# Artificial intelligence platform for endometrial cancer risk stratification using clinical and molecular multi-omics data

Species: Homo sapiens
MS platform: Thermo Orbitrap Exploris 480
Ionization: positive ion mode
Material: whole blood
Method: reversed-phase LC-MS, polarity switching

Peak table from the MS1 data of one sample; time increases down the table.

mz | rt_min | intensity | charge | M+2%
866.637 | 10.70 | 1.4e6 | 1 | -
821.586 | 10.70 | 9.0e5 | - | -
172.170 | 10.70 | 7.1e5 | - | -
818.604 | 10.70 | 4.6e5 | - | -
114.128 | 10.71 | 4.5e6 | - | -
144.138 | 10.71 | 2.8e6 | - | -
772.621 | 10.71 | 2.4e6 | 1 | -
770.568 | 10.71 | 1.7e6 | - | -
289.285 | 10.71 | 1.1e6 | - | -
791.578 | 10.72 | 1.6e6 | - | -
126.128 | 10.72 | 1.1e6 | - | -
87.092 | 10.72 | 1.0e6 | - | -
201.160 | 10.72 | 7.4e5 | - | -
770.607 | 10.72 | 5.2e5 | - | -
74.097 | 10.73 | 4.3e6 | - | -
117.139 | 10.73 | 3.6e6 | - | -
277.285 | 10.73 | 2.8e6 | - | -
102.132 | 10.73 | 2.5e6 | - | -
786.601 | 10.73 | 2.3e6 | - | -
115.136 | 10.73 | 1.7e6 | - | -
761.587 | 10.73 | 1.3e6 | - | -
865.627 | 10.73 | 4.8e5 | - | -
101.120 | 10.75 | 4.8e6 | - | -
830.566 | 10.75 | 1.7e6 | 1 | -
133.135 | 10.75 | 1.4e6 | - | -
798.636 | 10.75 | 6.2e5 | - | -
275.270 | 10.76 | 1.3e6 | - | -
603.534 | 10.76 | 7.8e5 | - | -
628.538 | 10.76 | 4.9e5 | - | -
221.223 | 10.77 | 3.6e6 | - | -
88.076 | 10.77 | 1.5e6 | - | -
351.013 | 10.77 | 1.1e6 | - | -
349.018 | 10.78 | 2.5e6 | - | -
350.015 | 10.78 | 2.1e6 | - | -
787.603 | 10.78 | 1.4e6 | - | -
781.557 | 10.79 | 1.2e6 | - | -
627.535 | 10.79 | 1.2e6 | - | -
371.997 | 10.79 | 1.0e6 | - | -
83.086 | 10.79 | 9.5e5 | - | -
812.613 | 10.79 | 5.4e5 | - | -
